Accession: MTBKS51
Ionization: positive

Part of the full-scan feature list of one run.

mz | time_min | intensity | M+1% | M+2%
596.600 | 15.92 | 1.8e2 | - | -
530.467 | 15.93 | 1.8e2 | - | -
532.482 | 15.94 | 2.6e2 | - | -
588.546 | 15.97 | 2.8e2 | - | -
616.573 | 15.97 | 2.1e2 | - | -
284.298 | 15.97 | 3.3e2 | 23 | -
521.483 | 15.97 | 1.9e2 | - | -
568.574 | 15.98 | 2.6e2 | - | -
577.544 | 15.98 | 2.2e2 | - | -
614.525 | 16.00 | 2.8e2 | - | -
553.550 | 16.00 | 1.9e2 | - | -
566.561 | 16.01 | 3.7e2 | 46 | -
558.497 | 16.02 | 1.8e2 | - | -
310.309 | 16.03 | 1.3e3 | - | -
311.318 | 16.03 | 3.8e2 | - | -
454.399 | 16.03 | 2.3e2 | - | -
535.494 | 16.03 | 2.1e2 | - | -
512.514 | 16.05 | 2.0e2 | - | -
634.621 | 16.05 | 2.0e2 | - | -
510.503 | 16.08 | 3.1e2 | - | -
523.494 | 16.09 | 2.0e2 | - | -
648.632 | 16.09 | 1.9e2 | - | -
554.560 | 16.10 | 2.8e2 | - | -
622.618 | 16.10 | 2.1e2 | - | -
578.561 | 16.11 | 3.9e2 | - | -
480.449 | 16.11 | 2.1e2 | - | -
600.539 | 16.12 | 2.1e2 | 56 | -
565.544 | 16.12 | 2.1e2 | - | -
685.520 | 16.12 | 1.9e2 | - | -
591.559 | 16.12 | 1.9e2 | - | -
567.560 | 16.13 | 2.1e2 | - | -
563.532 | 16.13 | 2.1e2 | - | -
553.546 | 16.13 | 1.8e2 | - | -
539.530 | 16.13 | 1.8e2 | - | -
537.510 | 16.17 | 2.0e2 | - | -
630.590 | 16.17 | 1.8e2 | - | -
540.549 | 16.18 | 2.4e2 | 39 | -
616.574 | 16.18 | 2.2e2 | - | -
586.517 | 16.18 | 2.0e2 | - | -
336.327 | 16.19 | 4.5e2 | 30 | -
482.444 | 16.22 | 3.0e2 | - | -
593.572 | 16.22 | 1.8e2 | - | -
608.603 | 16.24 | 2.3e2 | - | -
579.561 | 16.24 | 2.1e2 | - | -
622.617 | 16.24 | 2.1e2 | - | -
642.212 | 16.25 | 2.6e2 | - | -
643.211 | 16.25 | 1.8e2 | 59 | -
628.194 | 16.26 | 8.9e2 | - | -
630.197 | 16.26 | 4.6e2 | 42 | -
614.524 | 16.26 | 2.9e2 | - | -
371.108 | 16.26 | 1.8e2 | 40 | -
574.525 | 16.27 | 2.3e2 | - | -
482.438 | 16.28 | 2.5e2 | - | -
440.365 | 16.30 | 2.5e2 | - | -
608.283 | 16.31 | 7.6e3 | - | -
606.281 | 16.31 | 2.2e3 | - | -
609.303 | 16.31 | 2.0e3 | 17 | -
639.281 | 16.31 | 9.1e2 | 44 | 21
1212.556 | 16.31 | 6.4e2 | - | -
623.288 | 16.31 | 4.2e2 | 44 | 12
1235.546 | 16.31 | 3.2e2 | 91 | 37
673.286 | 16.31 | 2.9e2 | 41 | -
638.277 | 16.31 | 2.6e2 | - | -
689.283 | 16.31 | 1.9e2 | 46 | -
1245.559 | 16.31 | 1.8e2 | 81 | -
1213.565 | 16.32 | 7.6e3 | 71 | 26
607.878 | 16.32 | 1.3e3 | - | -
655.275 | 16.32 | 1.0e3 | 44 | 20
622.280 | 16.32 | 3.2e2 | - | -
671.270 | 16.32 | 2.6e2 | 52 | -
1229.556 | 16.32 | 2.3e2 | - | -
608.001 | 16.33 | 1.3e3 | - | -
1261.547 | 16.33 | 2.0e2 | - | -
926.577 | 16.36 | 7.7e2 | 57 | -
931.535 | 16.37 | 2.8e2 | 48 | -
876.658 | 16.37 | 2.2e2 | 64 | 33
454.392 | 16.37 | 1.9e2 | - | -
586.500 | 16.38 | 2.4e2 | - | -
549.506 | 16.40 | 1.8e2 | - | -
646.622 | 16.40 | 1.8e2 | - | -
832.630 | 16.41 | 3.0e2 | 58 | 28
468.415 | 16.41 | 2.0e2 | - | -
581.569 | 16.41 | 1.9e2 | - | -
607.587 | 16.41 | 1.8e2 | - | -
570.471 | 16.42 | 2.4e2 | - | -
608.605 | 16.42 | 2.3e2 | 49 | -
537.510 | 16.42 | 1.8e2 | - | -
788.604 | 16.43 | 3.6e2 | 52 | 28
560.508 | 16.43 | 2.1e2 | - | -
593.569 | 16.43 | 1.9e2 | - | -
526.427 | 16.43 | 1.8e2 | - | -
565.540 | 16.44 | 1.8e2 | - | -
482.436 | 16.45 | 2.5e2 | - | -
568.573 | 16.45 | 2.2e2 | - | -
494.467 | 16.46 | 1.9e2 | - | -
547.486 | 16.46 | 1.8e2 | - | -
528.424 | 16.46 | 2.5e2 | - | -
744.580 | 16.47 | 4.4e2 | 48 | -
582.589 | 16.47 | 2.2e2 | - | -
101.072 | 16.48 | 4.3e2 | - | -
440.365 | 16.48 | 2.5e2 | - | -
616.574 | 16.48 | 1.9e2 | - | -
700.558 | 16.50 | 5.6e2 | 46 | -
586.503 | 16.50 | 2.0e2 | - | -
535.497 | 16.50 | 1.8e2 | - | -
615.526 | 16.50 | 1.8e2 | - | -
551.529 | 16.52 | 1.8e2 | - | -
658.521 | 16.52 | 2.0e2 | - | -
615.518 | 16.52 | 1.9e2 | - | -
656.537 | 16.53 | 5.7e2 | 43 | -
634.621 | 16.54 | 2.0e2 | - | -
658.513 | 16.55 | 1.8e2 | - | -
624.202 | 16.55 | 1.8e2 | 57 | -
610.183 | 16.56 | 1.3e3 | 60 | 47
612.510 | 16.56 | 5.0e2 | 50 | -
667.196 | 16.57 | 1.1e3 | - | -
668.201 | 16.57 | 1.1e3 | - | -
669.198 | 16.57 | 9.0e2 | - | -
670.201 | 16.57 | 6.4e2 | 31 | 10
573.460 | 16.57 | 2.3e2 | - | -
700.194 | 16.58 | 3.1e2 | 49 | 59
568.480 | 16.59 | 4.3e2 | 50 | 57
524.477 | 16.60 | 5.2e2 | 46 | -
572.477 | 16.61 | 2.3e2 | - | -
628.563 | 16.61 | 1.9e2 | - | -
485.386 | 16.62 | 2.4e2 | - | -
529.423 | 16.62 | 2.3e2 | - | -
468.417 | 16.62 | 2.1e2 | - | -
526.434 | 16.62 | 1.9e2 | - | -
441.363 | 16.63 | 1.9e2 | - | -
480.442 | 16.63 | 2.8e2 | - | -
496.473 | 16.63 | 2.0e2 | - | -
568.584 | 16.64 | 2.0e2 | - | -
563.517 | 16.64 | 1.9e2 | - | -
551.521 | 16.64 | 1.8e2 | - | -
391.281 | 16.66 | 2.0e3 | - | -
392.290 | 16.66 | 7.7e2 | - | -
413.269 | 16.66 | 5.9e2 | - | -
149.027 | 16.66 | 5.5e2 | - | -
279.163 | 16.66 | 3.0e2 | - | -
803.544 | 16.66 | 3.0e2 | 58 | -
167.038 | 16.66 | 2.0e2 | - | -
586.514 | 16.67 | 1.8e2 | - | -
549.515 | 16.67 | 1.8e2 | - | -
371.315 | 16.68 | 3.2e2 | - | -
393.306 | 16.68 | 3.2e2 | - | -
494.467 | 16.68 | 2.1e2 | - | -
529.431 | 16.68 | 1.8e2 | - | -
468.420 | 16.69 | 2.0e2 | - | -
563.526 | 16.70 | 1.8e2 | - | -
537.512 | 16.71 | 1.8e2 | - | -
594.593 | 16.72 | 2.7e2 | - | -
523.494 | 16.72 | 1.9e2 | - | -
573.473 | 16.73 | 2.1e2 | - | -
496.482 | 16.74 | 1.9e2 | - | -
542.442 | 16.74 | 1.8e2 | - | -
579.554 | 16.75 | 1.9e2 | - | -
560.514 | 16.76 | 2.2e2 | - | -
591.555 | 16.77 | 1.9e2 | - | -
571.478 | 16.77 | 1.9e2 | - | -
603.552 | 16.77 | 1.8e2 | - | -
498.401 | 16.81 | 1.8e2 | - | -
572.477 | 16.82 | 2.7e2 | - | -
560.509 | 16.82 | 2.0e2 | - | -
628.559 | 16.82 | 1.8e2 | - | -
582.592 | 16.83 | 2.1e2 | - | -
603.542 | 16.83 | 1.8e2 | - | -
658.521 | 16.84 | 2.4e2 | - | -
496.475 | 16.84 | 2.0e2 | - | -
540.540 | 16.84 | 1.7e2 | - | -
536.165 | 16.85 | 1.4e3 | 54 | 40
468.416 | 16.85 | 2.0e2 | - | -
551.521 | 16.85 | 2.0e2 | - | -
573.479 | 16.86 | 2.0e2 | - | -
630.582 | 16.89 | 2.1e2 | - | -
600.527 | 16.89 | 2.0e2 | - | -
579.561 | 16.89 | 1.8e2 | - | -
506.460 | 16.91 | 1.8e2 | - | -
563.488 | 16.92 | 3.7e2 | - | -
785.458 | 16.94 | 3.0e2 | - | -
764.528 | 16.95 | 6.3e3 | 43 | 13
585.452 | 16.95 | 1.4e3 | - | -
769.484 | 16.95 | 1.2e3 | 48 | 17
778.543 | 16.95 | 9.3e2 | 53 | 20
738.474 | 16.95 | 8.4e2 | - | -
834.568 | 16.95 | 6.1e2 | 49 | -
1511.017 | 16.95 | 5.4e2 | 107 | 56
720.413 | 16.95 | 3.3e2 | 47 | -
743.433 | 16.95 | 3.1e2 | 45 | -
1515.974 | 16.95 | 3.1e2 | - | -
808.548 | 16.95 | 2.9e2 | 54 | -
848.584 | 16.95 | 2.4e2 | 50 | -
767.547 | 16.95 | 2.3e2 | - | -
815.530 | 16.95 | 2.3e2 | 55 | -
636.635 | 16.95 | 2.2e2 | - | -
831.570 | 16.95 | 2.1e2 | - | -
817.549 | 16.95 | 1.9e2 | 49 | -
698.445 | 16.96 | 5.2e2 | 43 | -
790.537 | 16.96 | 3.6e2 | - | -
658.420 | 16.96 | 3.2e2 | - | -
760.443 | 16.96 | 2.9e2 | - | -
800.478 | 16.96 | 2.3e2 | 49 | -
1084.837 | 16.97 | 2.3e2 | 67 | -
703.404 | 16.97 | 1.9e2 | - | -
571.475 | 16.98 | 1.8e2 | - | -
622.615 | 16.99 | 2.5e2 | - | -
702.212 | 16.99 | 2.3e2 | - | -
338.319 | 17.01 | 2.5e3 | - | -
675.673 | 17.01 | 1.8e3 | 52 | 18
339.342 | 17.01 | 1.7e3 | - | -
338.788 | 17.01 | 7.6e2 | - | -
338.875 | 17.01 | 6.6e2 | - | -
228.200 | 17.01 | 3.2e2 | - | -
321.318 | 17.01 | 2.5e2 | - | -
484.393 | 17.01 | 2.8e2 | - | -
340.360 | 17.01 | 2.6e2 | - | -
584.501 | 17.01 | 1.8e2 | - | -
601.519 | 17.01 | 1.7e2 | - | -
954.610 | 17.02 | 4.6e2 | 60 | 21
614.521 | 17.02 | 3.4e2 | - | -
573.482 | 17.02 | 2.3e2 | - | -
644.602 | 17.02 | 2.2e2 | - | -
598.532 | 17.02 | 1.9e2 | - | -
454.410 | 17.03 | 3.3e2 | - | -
482.435 | 17.03 | 2.9e2 | - | -
586.500 | 17.03 | 2.8e2 | - | -
574.525 | 17.03 | 2.6e2 | - | -
959.566 | 17.03 | 2.4e2 | 71 | -
496.471 | 17.03 | 2.4e2 | - | -
684.595 | 17.03 | 2.1e2 | - | -
530.453 | 17.03 | 2.0e2 | - | -
523.495 | 17.03 | 1.9e2 | - | -
662.645 | 17.03 | 1.9e2 | - | -
642.583 | 17.03 | 1.9e2 | - | -
551.525 | 17.04 | 2.1e2 | - | -
535.487 | 17.04 | 2.1e2 | - | -
612.533 | 17.04 | 2.0e2 | - | -
613.511 | 17.04 | 1.8e2 | - | -
527.429 | 17.04 | 1.8e2 | - | -
550.528 | 17.05 | 3.7e2 | - | -
618.588 | 17.05 | 3.1e2 | - | -
484.388 | 17.05 | 3.1e2 | - | -
537.510 | 17.05 | 2.1e2 | - | -
619.574 | 17.05 | 2.0e2 | - | -
526.430 | 17.05 | 2.0e2 | - | -
452.414 | 17.05 | 1.9e2 | - | -
589.532 | 17.05 | 1.9e2 | - | -
509.479 | 17.05 | 1.8e2 | - | -
588.542 | 17.06 | 2.9e2 | - | -
591.556 | 17.06 | 2.2e2 | - | -
670.589 | 17.06 | 2.0e2 | - | -
504.444 | 17.06 | 1.9e2 | - | -
594.590 | 17.06 | 3.5e2 | - | -
632.602 | 17.06 | 2.9e2 | - | -
646.616 | 17.06 | 2.4e2 | - | -
660.629 | 17.06 | 2.2e2 | - | -
568.575 | 17.07 | 2.5e2 | - | -
628.561 | 17.07 | 2.3e2 | - | -
526.531 | 17.07 | 2.0e2 | - | -
613.520 | 17.07 | 1.8e2 | - | -
640.572 | 17.07 | 1.7e2 | - | -
636.631 | 17.08 | 2.6e2 | - | -
538.528 | 17.09 | 3.4e2 | - | -
560.512 | 17.09 | 2.7e2 | - | -
582.590 | 17.09 | 2.5e2 | - | -
630.587 | 17.09 | 2.4e2 | - | -
535.494 | 17.09 | 2.0e2 | - | -
505.443 | 17.09 | 1.9e2 | - | -
554.559 | 17.10 | 2.4e2 | - | -
600.521 | 17.10 | 2.3e2 | - | -
525.505 | 17.10 | 2.0e2 | - | -
642.569 | 17.10 | 2.0e2 | - | -
507.461 | 17.10 | 1.9e2 | - | -
579.560 | 17.10 | 1.9e2 | - | -
561.507 | 17.10 | 1.9e2 | - | -
558.493 | 17.10 | 1.8e2 | - | -
524.509 | 17.12 | 3.3e2 | - | -
482.435 | 17.12 | 3.3e2 | - | -
596.597 | 17.12 | 2.4e2 | - | -
615.521 | 17.12 | 2.3e2 | - | -
612.537 | 17.12 | 2.0e2 | - | -
557.469 | 17.12 | 2.0e2 | - | -
624.634 | 17.12 | 1.8e2 | 38 | -
604.575 | 17.12 | 3.4e2 | - | -
570.474 | 17.12 | 2.6e2 | - | -
494.463 | 17.12 | 2.6e2 | - | -
565.539 | 17.12 | 2.1e2 | - | -
512.516 | 17.12 | 1.9e2 | - | -
616.571 | 17.13 | 2.7e2 | - | -
529.432 | 17.13 | 2.2e2 | - | -
492.449 | 17.13 | 2.0e2 | - | -
571.474 | 17.13 | 2.0e2 | - | -
396.340 | 17.13 | 2.0e2 | - | -
608.603 | 17.14 | 3.4e2 | 50 | -
510.492 | 17.14 | 2.7e2 | 46 | -
506.465 | 17.14 | 2.6e2 | - | -
656.572 | 17.14 | 2.4e2 | - | -
593.569 | 17.14 | 2.3e2 | - | -
556.464 | 17.14 | 2.2e2 | - | -
660.634 | 17.14 | 2.0e2 | - | -
592.576 | 17.15 | 3.9e2 | - | -
580.575 | 17.15 | 3.8e2 | - | -
646.612 | 17.15 | 2.6e2 | - | -
563.518 | 17.15 | 2.6e2 | - | -
549.511 | 17.15 | 2.0e2 | - | -
530.462 | 17.15 | 1.8e2 | - | -
620.604 | 17.16 | 3.3e2 | - | -
528.422 | 17.16 | 3.1e2 | - | -
586.508 | 17.16 | 2.6e2 | - | -
493.448 | 17.16 | 1.8e2 | - | -
533.478 | 17.16 | 1.8e2 | - | -
633.600 | 17.16 | 1.7e2 | - | -
764.533 | 17.17 | 5.9e2 | - | -
606.590 | 17.17 | 3.8e2 | - | -
600.533 | 17.17 | 2.0e2 | - | -
763.514 | 17.18 | 5.2e2 | - | -
750.523 | 17.18 | 3.7e2 | 57 | 26
663.456 | 17.18 | 3.1e2 | 52 | -
419.324 | 17.18 | 2.3e2 | - | -
589.540 | 17.18 | 1.9e2 | - | -
594.588 | 17.19 | 3.5e2 | 50 | -
694.503 | 17.19 | 2.3e2 | - | -
610.611 | 17.19 | 2.2e2 | 49 | -
542.447 | 17.19 | 2.1e2 | - | -
708.517 | 17.19 | 2.0e2 | - | -
577.544 | 17.19 | 1.9e2 | - | -
765.541 | 17.20 | 2.9e2 | - | -
621.602 | 17.20 | 1.7e2 | - | -
634.617 | 17.21 | 2.9e2 | - | -
558.494 | 17.21 | 1.9e2 | - | -
466.430 | 17.21 | 1.9e2 | - | -
612.529 | 17.21 | 1.8e2 | - | -
566.557 | 17.22 | 3.5e2 | 49 | -
700.607 | 17.22 | 2.3e2 | - | -
452.412 | 17.22 | 1.9e2 | - | -
573.483 | 17.23 | 2.4e2 | - | -
519.455 | 17.23 | 1.8e2 | - | -
575.525 | 17.23 | 1.8e2 | - | -
496.477 | 17.23 | 2.4e2 | - | -
617.557 | 17.23 | 2.0e2 | - | -
464.414 | 17.23 | 1.8e2 | - | -
596.606 | 17.24 | 2.4e2 | - | -
577.540 | 17.24 | 2.0e2 | - | -
544.480 | 17.24 | 1.8e2 | - | -
485.388 | 17.24 | 1.7e2 | - | -
454.398 | 17.25 | 2.6e2 | - | -
650.649 | 17.25 | 2.2e2 | - | -
547.485 | 17.25 | 1.9e2 | - | -
504.449 | 17.25 | 1.9e2 | - | -
505.442 | 17.25 | 1.8e2 | - | -
684.201 | 17.26 | 6.3e2 | 68 | 55
590.561 | 17.26 | 3.4e2 | - | -
600.523 | 17.26 | 2.6e2 | - | -
607.586 | 17.26 | 2.1e2 | - | -
601.519 | 17.26 | 2.0e2 | - | -
525.511 | 17.26 | 1.9e2 | - | -
658.617 | 17.27 | 1.8e2 | - | -
605.571 | 17.28 | 2.0e2 | - | -
579.561 | 17.28 | 1.7e2 | - | -
482.438 | 17.28 | 2.9e2 | - | -
573.478 | 17.28 | 2.1e2 | - | -
642.581 | 17.28 | 2.1e2 | - | -
607.593 | 17.28 | 1.9e2 | - | -
605.560 | 17.28 | 1.9e2 | - | -
424.373 | 17.28 | 1.8e2 | - | -
507.459 | 17.30 | 1.9e2 | - | -
551.519 | 17.31 | 2.2e2 | - | -
466.428 | 17.31 | 1.8e2 | - | -
660.630 | 17.32 | 2.1e2 | 54 | -
438.395 | 17.32 | 1.8e2 | - | -
556.459 | 17.33 | 1.9e2 | - | -
624.637 | 17.33 | 1.8e2 | - | -
574.526 | 17.34 | 2.7e2 | - | -
510.497 | 17.34 | 2.6e2 | - | -
531.446 | 17.34 | 1.9e2 | - | -
509.476 | 17.34 | 1.8e2 | - | -
622.617 | 17.34 | 3.1e2 | - | -
610.620 | 17.34 | 2.4e2 | - | -
517.430 | 17.34 | 1.9e2 | - | -
700.610 | 17.35 | 2.3e2 | - | -
644.603 | 17.35 | 2.1e2 | - | -
674.643 | 17.35 | 2.0e2 | - | -
595.587 | 17.35 | 1.8e2 | - | -
602.559 | 17.36 | 2.7e2 | - | -
626.562 | 17.36 | 1.7e2 | - | -
634.617 | 17.37 | 2.9e2 | - | -
556.466 | 17.37 | 2.1e2 | - | -
466.434 | 17.37 | 1.9e2 | - | -
593.574 | 17.37 | 1.8e2 | - | -
540.545 | 17.38 | 2.2e2 | - | -
650.647 | 17.38 | 2.1e2 | - | -
860.664 | 17.38 | 1.8e2 | 54 | -
586.519 | 17.39 | 2.2e2 | - | -
480.449 | 17.39 | 2.2e2 | - | -
573.490 | 17.39 | 1.9e2 | - | -
419.335 | 17.39 | 1.8e2 | - | -
581.575 | 17.39 | 1.8e2 | - | -
440.372 | 17.39 | 3.3e2 | - | -
766.546 | 17.39 | 2.7e2 | - | -
816.638 | 17.39 | 2.4e2 | 54 | -
